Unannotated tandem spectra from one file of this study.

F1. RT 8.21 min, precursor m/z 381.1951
	97.9313	0.149
	99.9258	0.028
	113.9263	0.098
	114.9341	0.253
	115.9207	0.018
	116.9286	0.045
	369.1962	0.014
	381.1961	1.000

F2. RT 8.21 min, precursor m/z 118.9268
	101.9241	0.134
	118.9257	1.000

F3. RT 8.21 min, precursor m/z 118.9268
	101.9241	0.134
	118.9256	1.000

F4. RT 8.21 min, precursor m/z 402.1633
	113.9261	0.037
	114.9341	0.032
	115.9206	0.711
	116.9209	0.083
	116.9285	0.598
	117.9286	0.069
	134.8947	0.252
	136.8916	0.081
	381.1953	0.053
	383.1898	1.000
	384.1922	0.312
	385.1937	0.042

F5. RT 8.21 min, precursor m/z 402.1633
	61.9879	0.019
	99.9258	0.144
	115.9207	0.045
	116.9287	0.036
	118.8998	0.111
	129.9758	0.045
	134.8948	0.026
	135.9026	0.068
	366.1867	0.074
	402.1636	1.000

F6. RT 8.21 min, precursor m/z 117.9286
	100.9261	0.181
	101.9241	0.039
	117.9287	1.000

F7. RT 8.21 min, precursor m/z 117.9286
	100.9260	0.180
	101.9240	0.041
	117.9287	1.000

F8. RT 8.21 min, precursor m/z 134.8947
	99.9258	0.018
	134.8949	1.000

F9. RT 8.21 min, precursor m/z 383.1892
	99.9257	0.228
	115.9207	0.138
	116.9284	0.359
	383.1896	1.000

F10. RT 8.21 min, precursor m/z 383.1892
	99.9258	0.157
	115.9207	0.108
	116.9286	0.269
	383.1899	1.000

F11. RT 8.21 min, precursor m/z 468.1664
	99.9258	0.186
	115.9207	0.122
	116.9286	0.295
	383.1896	1.000
	468.1668	0.464

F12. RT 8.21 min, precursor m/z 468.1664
	99.9257	0.176
	115.9207	0.114
	116.9284	0.262
	383.1895	1.000
	468.1673	0.456

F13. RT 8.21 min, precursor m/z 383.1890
	99.9257	0.261
	115.9206	0.154
	116.9284	0.399
	383.1895	1.000

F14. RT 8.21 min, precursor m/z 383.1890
	99.9257	0.145
	115.9206	0.100
	116.9285	0.246
	383.1894	1.000

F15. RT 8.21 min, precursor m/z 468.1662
	99.9257	0.185
	115.9206	0.123
	116.9284	0.296
	383.1896	1.000
	468.1669	0.459

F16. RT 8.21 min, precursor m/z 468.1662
	99.9257	0.183
	115.9206	0.125
	116.9284	0.298
	383.1893	1.000
	468.1669	0.509

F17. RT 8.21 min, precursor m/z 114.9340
	97.9312	0.175
	99.9257	0.076
	114.9340	1.000

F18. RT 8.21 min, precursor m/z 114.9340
	97.9311	0.182
	99.9256	0.074
	114.9339	1.000

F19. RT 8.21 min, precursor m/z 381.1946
	97.9312	0.158
	99.9257	0.028
	113.9262	0.103
	114.9341	0.257
	115.9207	0.018
	116.9285	0.041
	369.1962	0.014
	381.1957	1.000

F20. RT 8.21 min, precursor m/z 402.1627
	99.9257	0.164
	115.9207	0.047
	116.9285	0.042
	118.8996	0.122
	129.9757	0.035
	134.8947	0.026
	135.9024	0.074
	366.1862	0.083
	402.1629	1.000

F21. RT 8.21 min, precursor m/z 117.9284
	100.9259	0.173
	101.9239	0.037
	117.9283	1.000

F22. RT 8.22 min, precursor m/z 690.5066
	57.0701	0.054
	67.0543	0.037
	69.0699	0.044
	71.0856	0.049
	81.0699	0.057
	83.0855	0.043
	95.0855	0.062
	549.4877	1.000
	690.5073	0.225

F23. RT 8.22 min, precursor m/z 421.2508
	335.1667	0.144
	337.1822	0.137
	339.1975	0.179
	355.1929	0.115
	357.2086	1.000
	375.2191	0.542
	380.2244	0.315
	398.2350	0.145

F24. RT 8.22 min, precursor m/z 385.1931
	99.9257	0.071
	100.9259	0.062
	101.9240	0.071
	112.9856	0.018
	115.9206	0.039
	116.9203	0.031
	116.9282	0.084
	117.9187	0.040
	117.9282	0.088
	118.9259	0.103
	355.1809	0.007
	373.1913	0.009
	385.1926	1.000

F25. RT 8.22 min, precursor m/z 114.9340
	97.9313	0.174
	99.9258	0.078
	114.9341	1.000

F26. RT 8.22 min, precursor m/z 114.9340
	97.9314	0.175
	99.9258	0.067
	114.9342	1.000

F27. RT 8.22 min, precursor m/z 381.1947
	97.9312	0.159
	99.9257	0.029
	113.9261	0.102
	114.9340	0.261
	115.9206	0.019
	116.9284	0.047
	369.1958	0.014
	381.1958	1.000

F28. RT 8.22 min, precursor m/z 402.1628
	61.9880	0.021
	99.9258	0.141
	115.9207	0.042
	116.9285	0.037
	118.8996	0.108
	129.9757	0.046
	134.8944	0.023
	135.9024	0.061
	366.1861	0.080
	402.1628	1.000

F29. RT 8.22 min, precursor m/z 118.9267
	101.9240	0.138
	118.9256	1.000

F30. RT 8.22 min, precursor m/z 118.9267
	101.9238	0.129
	118.9253	1.000

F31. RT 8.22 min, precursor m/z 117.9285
	100.9260	0.173
	101.9240	0.039
	117.9286	1.000

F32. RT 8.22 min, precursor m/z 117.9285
	100.9259	0.173
	101.9239	0.037
	117.9286	1.000

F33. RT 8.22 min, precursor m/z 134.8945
	99.9256	0.018
	134.8947	1.000

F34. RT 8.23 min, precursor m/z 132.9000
	99.9256	0.203
	100.9334	0.114
	112.9855	0.120
	113.9261	0.051
	114.9339	0.041
	115.9205	1.000
	116.9208	0.119
	116.9283	0.765
	117.9284	0.087
	129.9755	0.032

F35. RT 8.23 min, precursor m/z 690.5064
	57.0701	0.054
	67.0543	0.033
	69.0699	0.045
	71.0856	0.043
	81.0699	0.056
	83.0855	0.036
	95.0855	0.057
	549.4880	1.000
	690.5076	0.204

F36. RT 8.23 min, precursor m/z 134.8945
	113.9261	0.053
	114.9340	0.038
	115.9206	1.000
	116.9208	0.119
	116.9283	0.774
	117.9284	0.091
	134.8945	0.393

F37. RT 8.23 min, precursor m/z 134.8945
	99.9256	0.017
	134.8946	1.000

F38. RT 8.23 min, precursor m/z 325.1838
	183.0114	0.016
	184.0194	0.010
	216.0092	0.014
	304.9826	0.029
	325.1839	1.000

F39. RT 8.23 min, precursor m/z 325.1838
	304.9827	0.082
	325.1842	1.000

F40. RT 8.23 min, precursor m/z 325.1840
	132.8999	0.058
	134.8945	1.000
	135.8946	0.115
	136.8915	0.319
	137.8914	0.038
	325.1840	0.250

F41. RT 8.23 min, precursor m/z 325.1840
	183.0120	0.017
	216.0099	0.014
	304.9832	0.048
	325.1847	1.000

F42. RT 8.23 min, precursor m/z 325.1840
	183.0114	0.018
	304.9827	0.048
	325.1842	1.000

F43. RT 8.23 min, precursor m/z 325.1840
	304.9830	0.181
	325.1844	1.000

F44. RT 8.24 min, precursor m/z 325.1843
	183.0119	0.015
	304.9833	0.065
	325.1847	1.000

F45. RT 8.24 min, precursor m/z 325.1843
	183.0116	0.017
	304.9831	0.046
	325.1845	1.000

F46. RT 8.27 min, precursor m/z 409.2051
	409.2051	1.000

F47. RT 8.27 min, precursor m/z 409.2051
	99.9258	0.190
	115.9206	0.117
	116.9285	0.278
	304.9830	0.029
	409.2055	1.000

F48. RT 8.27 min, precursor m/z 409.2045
	99.9257	0.181
	115.9206	0.111
	116.9284	0.267
	304.9826	0.035
	409.2050	1.000

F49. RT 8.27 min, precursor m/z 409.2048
	99.9255	0.195
	115.9203	0.114
	116.9282	0.271
	304.9825	0.038
	409.2048	1.000

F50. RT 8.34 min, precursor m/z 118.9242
	113.9263	0.050
	115.9208	1.000
	116.9211	0.115
	116.9285	0.621

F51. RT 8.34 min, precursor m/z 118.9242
	101.9240	0.098
	118.9251	1.000

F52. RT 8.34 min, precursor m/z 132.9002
	132.9002	1.000

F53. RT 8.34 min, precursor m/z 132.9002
	115.9208	1.000
	132.9003	0.589

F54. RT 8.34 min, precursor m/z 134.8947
	99.9257	0.017
	134.8949	1.000

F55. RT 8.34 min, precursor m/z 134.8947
	99.9258	0.017
	134.8948	1.000

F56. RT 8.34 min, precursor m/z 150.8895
	150.8895	1.000

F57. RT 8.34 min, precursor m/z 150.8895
	118.8997	1.000
	150.8897	0.392

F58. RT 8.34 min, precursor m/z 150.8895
	115.9208	0.030
	118.8999	1.000
	150.8897	0.380

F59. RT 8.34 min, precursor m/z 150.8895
	118.8999	1.000
	150.8897	0.372

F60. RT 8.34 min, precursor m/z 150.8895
	118.8999	1.000
	150.8898	0.396
